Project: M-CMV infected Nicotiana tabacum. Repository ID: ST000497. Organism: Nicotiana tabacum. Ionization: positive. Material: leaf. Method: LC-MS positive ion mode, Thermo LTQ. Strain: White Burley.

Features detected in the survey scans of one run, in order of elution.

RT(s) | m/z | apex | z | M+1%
325 | 541.5 | 1.6e4 | - | -
325 | 785.5 | 1.5e4 | 1 | 68
325 | 714.7 | 1.4e4 | - | -
325 | 392.4 | 1.4e4 | - | -
325 | 970.0 | 1.4e4 | - | -
325 | 698.6 | 1.4e4 | - | -
325 | 853.6 | 1.2e4 | 1 | 84
325 | 949.6 | 1.2e4 | 1 | 50
325 | 285.3 | 1.2e4 | - | -
325 | 643.8 | 1.1e4 | - | -
325 | 245.4 | 1.1e4 | - | -
325 | 812.3 | 1.1e4 | - | -
325 | 748.8 | 1.1e4 | - | -
325 | 677.3 | 1.0e4 | - | -
325 | 879.0 | 9.7e3 | - | -
325 | 406.3 | 9.5e3 | - | -
325 | 897.9 | 9.3e3 | - | -
325 | 750.7 | 9.3e3 | - | -
325 | 718.1 | 2.4e4 | - | -
325 | 723.7 | 2.2e4 | - | -
325 | 215.2 | 2.1e4 | - | -
325 | 601.6 | 1.8e4 | - | -
325 | 179.4 | 1.4e4 | - | -
325 | 826.4 | 1.0e4 | - | -
325 | 737.9 | 1.0e4 | - | -
325 | 785.9 | 9.8e3 | - | -
325 | 891.0 | 9.6e3 | - | -
326 | 479.6 | 4.0e4 | - | -
326 | 518.5 | 2.5e4 | - | -
326 | 663.6 | 2.4e4 | - | -
326 | 696.7 | 2.1e4 | - | -
326 | 664.6 | 1.9e4 | - | -
326 | 396.5 | 1.6e4 | - | -
326 | 904.3 | 1.4e4 | - | -
326 | 675.7 | 1.3e4 | - | -
326 | 282.4 | 9.3e3 | - | -
326 | 945.8 | 2.3e4 | - | -
326 | 345.4 | 4.3e4 | - | -
326 | 819.8 | 2.8e4 | 1 | 59
326 | 784.3 | 2.3e4 | - | -
326 | 935.6 | 1.7e4 | - | -
326 | 673.0 | 1.6e4 | - | -
326 | 781.6 | 1.4e4 | - | -
326 | 852.1 | 1.3e4 | - | -
326 | 920.7 | 1.2e4 | 1 | 71
326 | 995.2 | 1.0e4 | - | -
326 | 855.5 | 9.3e3 | - | -
327 | 605.3 | 5.5e4 | 1 | 21
327 | 353.5 | 4.0e4 | - | -
327 | 390.3 | 2.7e4 | - | -
327 | 515.0 | 1.7e4 | - | -
327 | 631.1 | 1.5e4 | - | -
327 | 535.6 | 1.3e4 | - | -
327 | 553.6 | 1.0e4 | - | -
327 | 298.3 | 3.0e4 | - | -
327 | 313.6 | 2.5e4 | - | -
327 | 348.3 | 1.6e4 | - | -
327 | 823.7 | 1.3e4 | - | -
327 | 296.6 | 1.2e4 | - | -
327 | 563.7 | 1.2e4 | - | -
327 | 741.2 | 1.2e4 | - | -
327 | 856.7 | 1.1e4 | - | -
327 | 497.6 | 9.0e3 | - | -
328 | 319.4 | 4.3e4 | 1 | 35
328 | 95.6 | 4.0e4 | - | -
328 | 518.5 | 3.2e4 | - | -
328 | 863.8 | 3.0e4 | - | -
328 | 769.5 | 2.7e4 | - | -
328 | 269.3 | 2.5e4 | - | -
328 | 314.3 | 2.4e4 | - | -
328 | 332.2 | 2.3e4 | - | -
328 | 879.7 | 2.2e4 | - | -
328 | 798.7 | 2.2e4 | - | -
328 | 558.1 | 2.2e4 | - | -
328 | 591.4 | 1.8e4 | - | -
328 | 833.6 | 1.6e4 | - | -
328 | 805.0 | 1.3e4 | - | -
328 | 590.4 | 1.2e4 | - | -
328 | 270.3 | 1.2e4 | - | -
328 | 941.8 | 1.2e4 | 1 | 67
328 | 780.9 | 1.2e4 | - | -
328 | 877.8 | 1.1e4 | - | -
328 | 996.6 | 1.0e4 | - | -
328 | 758.8 | 9.8e3 | - | -
328 | 417.4 | 9.0e3 | - | -
328 | 753.0 | 8.9e3 | - | -
328 | 880.6 | 2.8e4 | - | -
328 | 864.8 | 2.7e4 | - | -
328 | 853.8 | 2.1e4 | - | -
328 | 101.1 | 1.6e4 | - | -
328 | 592.5 | 1.3e4 | - | -
328 | 866.9 | 1.1e4 | - | -
329 | 367.4 | 2.1e4 | - | -
329 | 707.9 | 1.4e4 | - | -
329 | 673.8 | 1.2e4 | - | -
329 | 160.3 | 1.1e4 | - | -
329 | 951.6 | 1.0e4 | - | -
329 | 577.4 | 5.5e4 | 1 | 23
329 | 321.4 | 4.0e4 | - | -
329 | 233.3 | 3.5e4 | - | -
329 | 627.8 | 2.4e4 | 1 | 60
329 | 618.6 | 2.2e4 | - | -
329 | 231.3 | 1.9e4 | - | -
329 | 337.9 | 1.6e4 | - | -
329 | 812.4 | 1.6e4 | - | -
329 | 758.3 | 1.5e4 | - | -
329 | 857.7 | 1.5e4 | - | -
329 | 719.8 | 1.4e4 | - | -
329 | 368.4 | 1.2e4 | - | -
329 | 997.6 | 1.0e4 | - | -
329 | 629.9 | 9.4e3 | - | -
329 | 421.4 | 9.1e3 | - | -
329 | 318.2 | 5.5e4 | - | -
329 | 302.3 | 3.5e4 | - | -
329 | 397.3 | 3.2e4 | - | -
329 | 615.4 | 2.7e4 | - | -
329 | 861.8 | 2.6e4 | 1 | 69
329 | 513.5 | 1.9e4 | - | -
329 | 815.7 | 1.7e4 | - | -
329 | 696.7 | 1.7e4 | - | -
329 | 718.7 | 1.5e4 | - | -
329 | 215.3 | 1.4e4 | - | -
329 | 429.5 | 1.3e4 | - | -
329 | 608.3 | 1.2e4 | - | -
329 | 617.7 | 1.1e4 | - | -
329 | 607.4 | 1.1e4 | - | -
329 | 954.0 | 9.8e3 | - | -
329 | 948.8 | 9.6e3 | 1 | 77
329 | 561.8 | 8.9e3 | - | -
330 | 917.7 | 1.9e4 | - | -
330 | 709.6 | 1.7e4 | - | -
330 | 663.9 | 1.6e4 | - | -
330 | 645.8 | 1.5e4 | - | -
330 | 958.6 | 1.4e4 | - | -
330 | 958.0 | 1.2e4 | - | -
330 | 901.2 | 1.1e4 | - | -
330 | 86.4 | 3.5e4 | - | -
330 | 542.5 | 3.5e4 | - | -
330 | 867.4 | 2.6e4 | 1 | 65
330 | 640.6 | 2.5e4 | 1 | 64
330 | 619.5 | 1.9e4 | - | -
330 | 861.0 | 1.4e4 | - | -
330 | 646.8 | 1.2e4 | - | -
330 | 859.8 | 1.2e4 | - | -
330 | 664.4 | 1.0e4 | - | -
330 | 813.6 | 9.9e3 | - | -
330 | 740.6 | 9.4e3 | - | -
331 | 705.8 | 2.9e4 | - | -
331 | 845.8 | 2.7e4 | 1 | 68
331 | 683.9 | 2.1e4 | - | -
331 | 615.8 | 2.1e4 | - | -
331 | 679.7 | 1.9e4 | - | -
331 | 747.7 | 1.7e4 | 1 | 52
331 | 431.4 | 1.5e4 | - | -
331 | 858.7 | 1.1e4 | - | -
331 | 857.0 | 1.1e4 | - | -
331 | 876.9 | 1.0e4 | - | -
331 | 95.2 | 9.7e3 | - | -
331 | 988.0 | 9.7e3 | - | -
331 | 975.6 | 9.6e3 | - | -
331 | 997.1 | 9.2e3 | - | -
331 | 554.0 | 5.2e4 | 1 | 45
331 | 782.6 | 4.2e4 | - | -
331 | 384.4 | 3.3e4 | - | -
331 | 653.7 | 3.2e4 | - | -
331 | 393.4 | 3.2e4 | 1 | 34
331 | 839.7 | 2.6e4 | 1 | 54
331 | 478.4 | 2.4e4 | - | -
331 | 745.6 | 2.4e4 | 1 | 53
331 | 660.6 | 1.9e4 | - | -
331 | 904.0 | 1.9e4 | - | -
331 | 657.5 | 1.9e4 | - | -
331 | 385.4 | 1.8e4 | - | -
331 | 105.1 | 1.8e4 | - | -
331 | 936.9 | 1.6e4 | - | -
331 | 283.4 | 1.4e4 | - | -
331 | 630.3 | 1.3e4 | - | -
331 | 791.8 | 1.3e4 | - | -
331 | 458.4 | 1.1e4 | - | -
331 | 591.8 | 1.1e4 | - | -
331 | 411.4 | 1.1e4 | - | -
331 | 818.8 | 1.1e4 | - | -
331 | 122.3 | 1.1e4 | - | -
331 | 743.6 | 1.0e4 | - | -
331 | 668.7 | 9.3e3 | - | -
332 | 600.7 | 5.1e4 | - | -
332 | 583.5 | 4.5e4 | - | -
332 | 539.7 | 2.8e4 | 1 | 53
332 | 565.7 | 2.4e4 | - | -
332 | 728.5 | 2.1e4 | - | -
332 | 534.3 | 1.9e4 | - | -
332 | 780.8 | 1.9e4 | - | -
332 | 427.7 | 1.8e4 | - | -
332 | 788.0 | 1.7e4 | - | -
332 | 426.4 | 1.6e4 | - | -
332 | 361.9 | 1.4e4 | - | -
332 | 805.8 | 1.4e4 | - | -
332 | 774.9 | 1.3e4 | - | -
332 | 972.7 | 1.2e4 | - | -
332 | 779.9 | 1.0e4 | - | -
332 | 842.8 | 9.6e3 | - | -
332 | 710.7 | 9.4e3 | - | -
332 | 669.4 | 9.3e3 | - | -
332 | 324.3 | 5.2e4 | - | -
332 | 290.3 | 4.4e4 | - | -
332 | 703.7 | 4.3e4 | 1 | 57
332 | 423.4 | 4.1e4 | - | -
332 | 722.9 | 4.1e4 | - | -
332 | 847.8 | 3.9e4 | 1 | 75
332 | 323.4 | 3.4e4 | - | -
332 | 905.1 | 3.3e4 | 1 | 81
332 | 370.5 | 2.9e4 | - | -
332 | 718.4 | 2.8e4 | - | -
332 | 929.6 | 2.4e4 | - | -
332 | 652.4 | 2.3e4 | - | -
332 | 326.4 | 2.1e4 | - | -
332 | 445.5 | 2.1e4 | - | -
332 | 546.5 | 2.1e4 | 1 | 41
332 | 685.6 | 1.8e4 | - | -
332 | 502.6 | 1.8e4 | 1 | 26
332 | 844.7 | 1.6e4 | - | -
332 | 328.3 | 1.5e4 | - | -
332 | 850.8 | 1.3e4 | - | -
332 | 916.9 | 1.3e4 | - | -
332 | 616.7 | 1.3e4 | - | -
332 | 414.5 | 1.2e4 | - | -
332 | 867.9 | 1.2e4 | - | -
332 | 666.6 | 1.1e4 | - | -
332 | 228.3 | 1.1e4 | - | -
332 | 551.7 | 1.1e4 | - | -
332 | 720.4 | 1.1e4 | - | -
332 | 369.8 | 2.2e4 | - | -
332 | 375.5 | 2.0e4 | - | -
332 | 686.5 | 1.9e4 | - | -
332 | 610.4 | 1.7e4 | - | -
332 | 419.5 | 1.5e4 | - | -
332 | 376.5 | 1.3e4 | - | -
332 | 590.7 | 1.1e4 | - | -
332 | 727.6 | 9.3e3 | - | -
332 | 918.7 | 9.0e3 | - | -
333 | 837.5 | 5.5e4 | 1 | 66
333 | 584.6 | 2.2e4 | - | -
333 | 599.5 | 1.9e4 | - | -
333 | 840.6 | 1.6e4 | - | -
333 | 420.4 | 1.1e4 | - | -
333 | 824.6 | 8.9e3 | - | -
333 | 267.3 | 8.9e3 | - | -
333 | 904.7 | 2.9e4 | - | -
333 | 894.8 | 1.3e4 | - | -
334 | 836.7 | 2.0e4 | - | -
334 | 609.5 | 2.0e4 | - | -
334 | 698.3 | 1.9e4 | - | -
334 | 352.5 | 1.9e4 | - | -
334 | 730.5 | 1.6e4 | - | -
334 | 567.6 | 1.5e4 | - | -
334 | 711.7 | 1.3e4 | - | -
334 | 785.7 | 1.9e4 | - | -
334 | 973.3 | 1.3e4 | 1 | 52
334 | 793.5 | 1.2e4 | - | -
335 | 625.9 | 3.6e4 | - | -
335 | 816.7 | 1.6e4 | - | -
335 | 902.8 | 1.5e4 | - | -
335 | 893.6 | 1.4e4 | - | -
335 | 671.7 | 1.4e4 | - | -
335 | 581.5 | 1.1e4 | - | -
335 | 920.7 | 1.1e4 | - | -
335 | 672.7 | 1.0e4 | - | -
335 | 598.9 | 9.8e3 | - | -
335 | 719.7 | 3.7e4 | - | -
335 | 631.7 | 3.7e4 | 1 | 61
335 | 303.5 | 3.1e4 | - | -
335 | 623.7 | 2.1e4 | 1 | 42
335 | 599.7 | 2.0e4 | - | -
335 | 716.5 | 1.9e4 | - | -
335 | 707.9 | 1.7e4 | - | -
335 | 715.6 | 1.7e4 | - | -
335 | 931.7 | 1.6e4 | 1 | 78
335 | 393.4 | 1.4e4 | - | -
335 | 912.7 | 1.4e4 | - | -
335 | 687.2 | 1.3e4 | - | -
335 | 925.8 | 1.3e4 | 1 | 86
335 | 901.7 | 1.2e4 | - | -
335 | 833.8 | 1.2e4 | - | -
335 | 566.6 | 1.2e4 | - | -
335 | 738.9 | 1.2e4 | - | -
335 | 298.6 | 1.1e4 | - | -
335 | 612.5 | 1.1e4 | - | -
335 | 187.2 | 1.0e4 | - | -
335 | 875.9 | 1.0e4 | - | -
335 | 425.5 | 9.9e3 | - | -
335 | 751.9 | 9.8e3 | - | -
335 | 216.3 | 9.7e3 | - | -
335 | 885.1 | 4.8e4 | - | -
335 | 759.3 | 4.6e4 | - | -
335 | 963.9 | 4.2e4 | 1 | 54
335 | 299.3 | 4.0e4 | - | -
335 | 780.6 | 2.1e4 | - | -
335 | 892.3 | 2.0e4 | - | -
335 | 714.5 | 2.0e4 | - | -
335 | 834.7 | 1.8e4 | - | -
335 | 882.8 | 1.6e4 | - | -
335 | 915.9 | 1.6e4 | - | -
335 | 739.9 | 1.4e4 | - | -
335 | 876.7 | 1.3e4 | - | -
335 | 568.5 | 1.3e4 | - | -
335 | 421.6 | 1.1e4 | - | -
335 | 691.0 | 1.0e4 | - | -
335 | 197.2 | 1.0e4 | - | -
335 | 580.5 | 9.9e3 | - | -
335 | 665.7 | 9.7e3 | - | -
335 | 664.8 | 9.1e3 | - | -
336 | 843.8 | 3.2e4 | - | -
336 | 802.9 | 2.6e4 | - | -
336 | 851.1 | 1.8e4 | - | -
336 | 822.8 | 1.7e4 | - | -
336 | 821.8 | 1.6e4 | - | -
336 | 854.8 | 1.4e4 | 1 | 87
336 | 878.7 | 1.4e4 | - | -
336 | 858.7 | 1.3e4 | - | -
336 | 978.8 | 1.2e4 | 1 | 68
336 | 991.4 | 1.1e4 | - | -
336 | 645.9 | 1.1e4 | - | -
336 | 980.8 | 1.0e4 | - | -
336 | 758.3 | 5.5e4 | - | -
336 | 329.4 | 4.1e4 | - | -
336 | 515.6 | 2.1e4 | - | -
336 | 880.2 | 2.0e4 | 1 | 88
336 | 255.3 | 1.7e4 | - | -
336 | 685.2 | 1.2e4 | - | -
336 | 899.8 | 9.4e3 | - | -
337 | 337.4 | 3.7e4 | - | -
337 | 705.8 | 3.4e4 | 1 | 61
337 | 315.3 | 2.4e4 | - | -
337 | 881.9 | 2.1e4 | - | -
337 | 789.8 | 2.0e4 | 1 | 60
337 | 307.5 | 1.6e4 | - | -
337 | 431.4 | 1.4e4 | - | -
337 | 605.8 | 1.4e4 | - | -
337 | 640.6 | 1.2e4 | - | -
337 | 122.2 | 1.1e4 | - | -
337 | 755.7 | 1.0e4 | - | -
337 | 726.7 | 1.0e4 | - | -
337 | 941.9 | 9.9e3 | - | -
337 | 556.6 | 9.8e3 | - | -
337 | 713.6 | 9.4e3 | - | -
337 | 758.2 | 5.3e4 | - | -
337 | 907.1 | 4.6e4 | - | -
337 | 628.2 | 4.0e4 | - | -
337 | 291.2 | 3.9e4 | - | -
337 | 863.8 | 2.3e4 | - | -
337 | 630.1 | 2.2e4 | - | -
337 | 841.8 | 1.6e4 | - | -
337 | 551.7 | 1.3e4 | - | -
337 | 345.7 | 1.2e4 | - | -
337 | 947.9 | 1.1e4 | - | -
337 | 296.1 | 1.1e4 | - | -
337 | 921.7 | 1.1e4 | - | -
337 | 582.7 | 9.9e3 | - | -
337 | 729.7 | 9.6e3 | - | -
338 | 518.5 | 4.5e4 | - | -
338 | 380.4 | 3.1e4 | - | -
338 | 808.8 | 2.7e4 | 1 | 63
338 | 860.3 | 2.1e4 | - | -
338 | 429.5 | 1.6e4 | - | -
338 | 313.5 | 1.5e4 | - | -
338 | 849.9 | 1.5e4 | - | -
338 | 848.2 | 1.2e4 | - | -
338 | 851.9 | 1.2e4 | - | -
338 | 807.7 | 1.0e4 | - | -
338 | 865.7 | 5.4e4 | 1 | 47
338 | 829.9 | 4.7e4 | 1 | 57
338 | 292.3 | 3.9e4 | 1 | 26
338 | 377.4 | 3.4e4 | - | -
338 | 336.4 | 2.6e4 | - | -
338 | 810.7 | 2.2e4 | - | -
338 | 699.0 | 2.0e4 | - | -
338 | 986.2 | 1.9e4 | - | -
338 | 335.5 | 1.6e4 | - | -
338 | 341.5 | 1.6e4 | - | -
338 | 351.5 | 1.5e4 | - | -
338 | 297.3 | 1.4e4 | - | -
338 | 937.9 | 1.2e4 | 1 | 73
338 | 991.9 | 3.8e4 | 1 | 53
338 | 725.9 | 1.7e4 | - | -
338 | 757.6 | 1.4e4 | - | -
338 | 804.8 | 1.1e4 | - | -
339 | 801.7 | 5.3e4 | - | -
339 | 443.7 | 4.3e4 | - | -
339 | 990.0 | 1.6e4 | - | -
339 | 730.5 | 1.4e4 | - | -
339 | 482.6 | 1.3e4 | - | -
339 | 636.6 | 1.2e4 | - | -
339 | 765.9 | 1.2e4 | - | -
339 | 462.0 | 9.6e3 | - | -
339 | 270.4 | 4.1e4 | - | -
339 | 427.4 | 3.6e4 | 1 | 41
339 | 449.6 | 1.8e4 | - | -
339 | 811.7 | 1.4e4 | - | -
340 | 743.8 | 4.8e4 | 1 | 52
340 | 346.3 | 2.5e4 | - | -
